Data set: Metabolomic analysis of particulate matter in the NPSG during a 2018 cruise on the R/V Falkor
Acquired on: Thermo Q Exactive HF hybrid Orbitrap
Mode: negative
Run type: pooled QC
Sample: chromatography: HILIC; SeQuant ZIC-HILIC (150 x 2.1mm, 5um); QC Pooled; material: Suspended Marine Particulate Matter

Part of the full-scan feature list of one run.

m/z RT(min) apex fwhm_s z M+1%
153.018 11.00 8.9e4 16 - -
168.004 11.00 7.4e4 15 - -
173.977 11.02 1.1e5 7 - -
273.135 11.02 1.1e5 79 - -
61.017 11.05 5.6e5 9 - -
213.149 11.05 1.7e5 15 - -
245.103 11.05 8.5e4 8 - -
80.964 11.06 3.8e5 23 - -
60.979 11.06 1.2e5 9 - -
173.082 11.06 9.9e4 25 - -
186.078 11.08 1.6e5 9 - -
60.974 11.08 1.5e5 30 - -
135.944 11.08 1.2e5 5 - -
61.036 11.09 2.0e5 18 - -
131.034 11.11 5.5e5 29 - -
132.029 11.11 3.7e5 15 - -
136.979 11.11 9.8e4 10 - -
88.039 11.17 7.1e4 12 - -
117.018 11.19 6.0e5 61 - -
172.010 11.19 1.2e5 9 - -
83.049 11.19 7.7e4 7 - -
201.113 11.20 1.0e5 6 - -
138.066 11.22 1.1e5 9 - -
114.019 11.22 1.1e5 12 - -
122.035 11.23 2.3e5 8 - -
121.040 11.23 1.6e5 7 - -
186.078 11.23 1.5e5 5 - -
95.024 11.23 1.4e5 7 - -
124.051 11.23 1.3e5 5 - -
96.911 11.25 1.2e5 9 - -
84.008 11.25 1.2e5 81 - -
94.913 11.25 1.1e5 8 - -
93.008 11.25 6.9e4 5 - -
231.087 11.26 1.1e5 52 - -
103.039 11.26 1.0e5 22 - -
339.904 11.28 2.7e5 35 - -
155.071 11.28 8.3e4 6 - -
214.933 11.28 8.2e4 7 - -
191.056 11.29 3.8e5 100 - -
233.103 11.29 9.0e4 20 - -
237.124 11.29 7.5e4 8 - -
177.077 11.31 9.9e4 7 - -
214.070 11.32 4.9e5 207 - -
174.940 11.32 8.6e4 12 - -
60.957 11.35 2.8e5 61 - -
217.108 11.35 1.0e5 27 - -
187.097 11.37 8.3e4 9 - -
199.170 11.38 2.5e5 80 - -
174.974 11.38 1.7e5 27 - -
173.082 11.38 1.1e5 6 - -
89.023 11.38 8.4e4 7 - -
230.967 11.38 6.8e4 7 - -
60.870 11.41 6.1e5 12 - -
61.003 11.41 1.9e5 6 - -
135.944 11.43 1.4e5 9 - -
157.015 11.43 1.1e5 13 - -
61.114 11.44 6.6e5 49 - -
136.051 11.44 3.7e5 11 - -
61.027 11.44 3.0e5 28 - -
177.040 11.44 2.4e5 26 - -
60.957 11.44 2.2e5 16 - -
107.024 11.44 2.1e5 19 - -
125.899 11.44 2.0e5 45 - -
124.051 11.44 1.9e5 14 - -
82.029 11.46 3.2e5 6 - -
227.339 11.46 1.6e5 28 - -
149.994 11.46 1.0e5 15 - -
92.024 11.49 4.5e5 15 - -
65.997 11.49 2.4e5 12 - -
108.019 11.49 1.7e5 20 - -
198.078 11.49 1.6e5 15 - -
97.040 11.49 1.2e5 5 - -
201.077 11.49 1.2e5 34 - -
116.024 11.49 1.1e5 19 - -
125.035 11.49 9.1e4 11 - -
128.034 11.49 8.6e4 4 - -
190.974 11.50 4.4e5 164 - -
77.053 11.50 1.7e5 12 - -
61.009 11.52 1.5e5 22 - -
213.073 11.52 9.5e4 15 - -
144.975 11.53 8.0e4 9 - -
206.952 11.55 1.5e5 47 - -
168.004 11.55 1.1e5 19 - -
60.870 11.56 5.0e5 4 - -
97.065 11.56 1.6e5 64 - -
94.913 11.56 1.5e5 15 - -
171.138 11.56 1.2e5 15 - -
177.077 11.56 1.1e5 15 - -
114.985 11.56 7.8e4 13 - -
150.066 11.59 2.5e5 10 - -
61.010 11.59 1.3e5 5 - -
99.019 11.59 1.1e5 8 - -
138.066 11.59 1.1e5 4 - -
121.051 11.61 3.0e5 7 - -
101.034 11.61 1.4e5 48 - -
273.135 11.61 8.4e4 5 - -
101.060 11.62 2.4e5 15 - -
61.036 11.62 2.1e5 22 - -
93.008 11.62 2.0e5 6 - -
133.051 11.62 2.0e5 15 - -
171.015 11.64 2.2e5 15 - -
61.009 11.64 1.5e5 16 - -
155.071 11.65 8.6e4 15 - -
243.124 11.67 1.2e5 8 - -
201.113 11.67 8.4e4 13 - -
256.236 11.67 7.9e4 7 - -
103.003 11.68 6.4e5 58 - -
123.901 11.68 5.0e5 82 - -
60.870 11.68 5.0e5 7 - -
73.028 11.68 4.2e5 22 - -
144.975 11.68 4.0e5 7 - -
131.035 11.68 3.7e5 5 - -
105.959 11.68 3.0e5 5 - -
114.985 11.68 3.0e5 4 - -
102.988 11.68 2.9e5 11 - -
249.970 11.68 2.8e5 5 - -
174.974 11.68 2.2e5 7 - -
149.994 11.68 1.3e5 10 - -
111.019 11.68 9.3e4 8 - -
214.934 11.68 9.2e4 14 - -
118.040 11.70 2.8e5 5 - -
175.061 11.70 2.4e5 10 - -
219.087 11.70 1.1e5 37 - -
103.039 11.70 1.1e5 11 - -
146.071 11.70 1.0e5 5 - -
148.051 11.72 3.7e5 5 - -
144.056 11.72 1.2e5 17 - -
245.103 11.72 9.0e4 9 - -
87.008 11.73 3.6e5 100 - -
157.015 11.78 1.1e5 5 - -
60.974 11.79 1.5e5 12 - -
61.005 11.81 1.4e5 20 - -
60.979 11.81 1.3e5 12 - -
97.040 11.82 1.7e5 15 - -
133.984 11.84 6.8e5 197 - -
348.870 11.84 5.5e5 4 - -
172.957 11.84 5.2e5 4 - -
145.051 11.84 5.0e5 12 - -
238.949 11.84 4.5e5 4 - -
68.013 11.84 4.1e5 9 - -
141.965 11.84 3.9e5 4 - -
198.956 11.84 3.0e5 4 - -
131.035 11.84 2.9e5 7 - -
163.062 11.84 2.8e5 18 - -
150.066 11.84 2.7e5 8 - -
256.947 11.84 2.6e5 15 - -
134.035 11.84 2.6e5 12 - -
123.055 11.84 2.3e5 13 - -
107.043 11.84 2.2e5 15 - -
173.977 11.84 2.2e5 21 - -
124.051 11.84 1.7e5 13 - -
203.092 11.84 1.5e5 35 - -
187.062 11.84 1.5e5 18 - -
108.019 11.84 1.5e5 9 - -
149.046 11.84 1.4e5 17 - -
99.019 11.84 1.2e5 7 - -
111.019 11.84 1.1e5 7 - -
333.156 11.84 1.0e5 8 - -
65.013 11.85 5.5e5 10 - -
66.009 11.85 3.5e5 8 - -
162.067 11.85 1.9e5 17 - -
243.124 11.85 1.1e5 17 - -
89.023 11.85 1.1e5 64 - -
96.056 11.85 7.9e4 10 - -
227.343 11.87 2.1e5 59 - -
171.138 11.87 1.4e5 8 - -
273.135 11.87 1.1e5 25 - -
237.124 11.88 8.6e4 9 - -
65.997 11.90 1.9e5 12 - -
61.009 11.90 1.5e5 12 - -
60.974 11.90 1.5e5 12 - -
149.994 11.90 1.0e5 10 - -
158.007 11.90 8.0e4 6 - -
60.869 11.91 4.8e5 5 - -
105.045 11.91 3.5e5 15 - -
130.040 11.91 3.4e5 20 - -
171.067 11.91 3.3e5 19 - -
157.051 11.91 2.8e5 15 - -
93.008 11.91 1.6e5 12 - -
160.051 11.91 1.2e5 7 - -
116.024 11.93 1.1e5 16 - -
198.078 11.93 8.9e4 15 - -
61.017 11.96 6.6e5 13 - -
146.071 11.96 1.2e5 8 - -
173.082 11.97 1.1e5 14 - -
148.032 11.97 1.0e5 25 - -
135.982 12.00 1.2e5 45 - -
172.957 12.00 9.2e4 14 - -
61.027 12.03 2.6e5 19 - -
173.008 12.03 1.8e5 18 - -
201.113 12.03 7.9e4 6 - -
60.974 12.05 1.7e5 18 - -
60.870 12.06 5.0e5 9 - -
61.010 12.08 1.1e5 12 - -
165.019 12.09 3.3e5 18 - -
61.036 12.09 2.4e5 60 - -
90.009 12.11 1.3e5 5 - -
245.103 12.11 9.7e4 6 - -
150.959 12.12 8.4e4 8 - -
171.138 12.14 1.3e5 24 - -
60.870 12.15 4.7e5 6 - -
61.017 12.17 5.5e5 6 - -
145.051 12.17 5.2e5 10 - -
136.051 12.17 3.7e5 10 - -
92.024 12.17 3.7e5 8 - -
110.035 12.17 1.9e5 10 - -
121.040 12.17 1.6e5 22 - -
97.040 12.17 1.4e5 11 - -
203.092 12.17 1.3e5 25 - -
114.019 12.17 1.3e5 32 - -
96.056 12.17 1.0e5 5 - -
120.056 12.18 4.7e5 7 - -
130.040 12.18 4.6e5 6 - -
118.040 12.18 4.4e5 5 - -
105.045 12.18 4.3e5 8 - -
134.035 12.18 3.4e5 5 - -
171.067 12.18 3.2e5 9 - -
133.051 12.18 2.8e5 10 - -
189.078 12.18 2.3e5 24 - -
198.078 12.18 2.0e5 6 - -
177.077 12.18 2.0e5 26 - -
147.067 12.18 1.9e5 13 - -
185.082 12.18 1.8e5 7 - -
201.077 12.18 1.6e5 30 - -
93.008 12.18 1.6e5 7 - -
219.087 12.18 1.4e5 30 - -
172.062 12.18 1.3e5 8 - -
97.065 12.18 1.0e5 57 - -
165.078 12.18 7.3e4 6 - -
174.940 12.20 7.9e4 7 - -
128.034 12.20 7.4e4 11 - -
146.072 12.22 1.3e5 8 - -
213.073 12.22 1.0e5 15 - -
94.963 12.22 8.6e4 7 - -
94.913 12.23 2.7e5 5 - -
96.911 12.23 2.6e5 5 - -
217.108 12.23 8.7e4 7 - -
220.179 12.28 9.5e4 8 - -
149.962 12.29 8.7e4 7 - -
133.013 12.31 3.2e5 23 - -
148.051 12.32 4.2e5 5 - -
81.045 12.32 3.1e5 9 - -
133.051 12.32 2.4e5 5 - -
98.024 12.32 2.2e5 6 - -
173.082 12.32 1.6e5 18 - -
162.067 12.32 1.6e5 33 - -
68.013 12.34 6.6e5 4 - -
82.029 12.34 5.1e5 8 - -
82.040 12.34 3.6e5 5 - -
111.055 12.34 3.3e5 5 - -
66.009 12.34 3.2e5 15 - -
123.055 12.34 3.0e5 22 - -
86.024 12.34 2.8e5 18 - -
124.051 12.34 2.6e5 11 - -
110.035 12.34 2.5e5 11 - -
138.066 12.34 2.5e5 5 - -
65.997 12.34 2.3e5 34 - -
108.019 12.34 2.0e5 12 - -
125.035 12.34 1.8e5 10 - -
75.008 12.34 1.8e5 40 - -
213.149 12.34 1.5e5 44 - -
111.019 12.34 1.5e5 20 - -
137.035 12.34 1.3e5 13 - -
100.039 12.34 1.1e5 8 - -
60.977 12.35 1.2e5 9 - -
273.135 12.35 8.0e4 15 - -
61.009 12.37 1.7e5 9 - -
243.124 12.37 8.8e4 17 - -
61.027 12.38 2.7e5 20 - -
152.046 12.38 1.2e5 10 - -
61.009 12.40 1.7e5 11 - -
60.870 12.41 5.8e5 11 - -
163.062 12.41 3.8e5 7 - -
95.024 12.41 2.6e5 25 - -
107.024 12.41 2.5e5 10 - -
84.008 12.41 1.4e5 45 - -
174.974 12.41 1.2e5 24 - -
146.071 12.41 1.1e5 17 - -
213.073 12.41 8.8e4 8 - -
65.013 12.43 4.2e5 11 - -
131.035 12.43 3.3e5 6 - -
134.035 12.43 3.2e5 15 - -
122.035 12.43 3.1e5 25 - -
157.051 12.43 3.1e5 13 - -
150.066 12.43 2.5e5 15 - -
227.344 12.43 2.0e5 27 - -
149.046 12.43 1.8e5 20 - -
187.097 12.43 9.8e4 45 - -
144.975 12.43 9.6e4 18 - -
198.078 12.43 9.0e4 7 - -
97.040 12.46 1.3e5 8 - -
160.051 12.46 1.3e5 14 - -
61.004 12.50 1.7e5 16 - -
172.062 12.50 1.2e5 18 - -
157.015 12.50 1.1e5 9 - -
134.981 12.52 5.8e5 25 - -
60.957 12.53 3.0e5 20 - -
60.974 12.53 1.7e5 24 - -
203.092 12.53 1.4e5 26 - -
60.967 12.55 6.4e5 4 - -
135.944 12.56 1.8e5 52 - -
114.019 12.56 1.1e5 18 - -
93.033 12.58 2.0e5 67 - -
60.980 12.58 1.9e5 16 - -
155.071 12.58 9.3e4 6 - -
60.870 12.59 5.8e5 9 - -
174.940 12.59 7.6e4 5 - -
198.078 12.61 7.9e4 10 - -
101.023 12.62 9.9e4 21 - -
244.925 12.62 9.6e4 5 - -
61.017 12.65 3.3e5 4 - -
187.062 12.65 1.2e5 7 - -
220.945 12.65 1.0e5 10 - -
60.967 12.67 5.7e5 4 - -
149.994 12.67 1.2e5 14 - -
60.957 12.72 2.2e5 23 - -
100.039 12.72 8.7e4 14 - -
61.002 12.73 3.3e5 8 - -
173.977 12.76 9.7e4 13 - -
60.016 12.79 1.2e5 8 - -
213.073 12.79 1.1e5 17 - -
144.056 12.79 1.1e5 11 - -
174.940 12.79 1.0e5 6 - -
61.115 12.81 6.2e5 18 - -
60.870 12.81 5.7e5 5 - -
101.034 12.81 1.3e5 35 - -
118.040 12.82 3.2e5 7 - -
172.062 12.82 1.3e5 11 - -
187.062 12.82 1.2e5 5 - -
215.074 12.84 1.0e5 6 - -
90.009 12.84 9.6e4 14 - -
227.341 12.85 2.1e5 49 - -
367.036 12.85 1.5e5 9 - -
231.087 12.85 1.2e5 5 - -
187.097 12.85 1.1e5 15 - -
61.009 12.87 1.6e5 32 - -
89.023 12.88 1.2e5 16 - -
337.906 12.93 5.9e5 167 - -
176.932 12.93 5.1e5 5 - -
256.877 12.94 4.8e5 4 - -
238.879 12.94 4.8e5 5 - -
61.027 12.94 3.0e5 32 - -
105.045 12.96 4.4e5 5 - -
336.847 12.96 4.2e5 6 - -
145.051 13.00 5.9e5 5 - -
434.800 13.00 5.6e5 33 - -
336.859 13.00 3.6e5 5 - -
435.815 13.02 3.4e5 5 - -
412.845 13.03 3.5e5 24 - -
95.983 13.05 6.0e5 13 - -
98.965 13.05 4.2e5 14 - -
60.947 13.05 3.5e5 11 - -
80.964 13.05 3.5e5 31 - -
97.049 13.05 3.1e5 7 - -
535.767 13.05 2.9e5 8 - -
505.857 13.06 6.4e5 14 - -
227.340 13.06 5.5e5 13 - -
533.770 13.08 6.5e5 19 - -
428.810 13.08 5.0e5 26 - -
97.029 13.09 7.0e5 26 - -
198.927 13.09 4.8e5 32 - -
60.870 13.09 4.7e5 8 - -
627.791 13.11 4.1e5 18 - -
227.338 13.14 5.7e5 21 - -
407.889 13.14 5.2e5 12 - -
390.863 13.14 5.2e5 14 - -
198.919 13.15 5.5e5 21 - -
96.923 13.15 4.1e5 14 - -
96.923 13.15 3.8e5 14 - -
60.957 13.15 2.6e5 12 - -
548.747 13.17 6.0e5 17 - -
60.870 13.18 4.9e5 10 - -
96.995 13.18 3.8e5 16 - -
87.008 13.20 3.1e5 8 - -
154.905 13.21 6.3e5 23 - -
252.874 13.21 4.2e5 25 - -
191.013 13.23 4.2e5 10 - -
159.066 13.23 2.4e5 12 - -
97.047 13.24 6.0e5 26 - -
115.075 13.24 3.7e5 173 - -
60.947 13.24 3.7e5 18 - -
178.912 13.24 2.8e5 12 - -
435.815 13.26 5.2e5 16 - -
61.036 13.26 3.2e5 7 - -
536.763 13.26 2.8e5 13 - -
61.027 13.27 2.8e5 9 - -
114.935 13.33 3.5e5 9 - -
164.934 13.33 3.4e5 7 - -
535.767 13.33 2.3e5 8 - -
161.081 13.33 2.0e5 7 - -
123.901 13.35 3.6e5 91 - -
218.914 13.37 3.6e5 9 - -
96.889 13.38 3.3e5 17 - -
143.107 13.38 2.3e5 6 - -
98.966 13.40 6.4e5 33 - -
60.870 13.40 6.1e5 13 - -
227.340 13.41 4.8e5 12 - -
61.036 13.41 2.0e5 6 - -
60.957 13.44 1.9e5 7 - -
435.801 13.46 2.7e5 14 - -
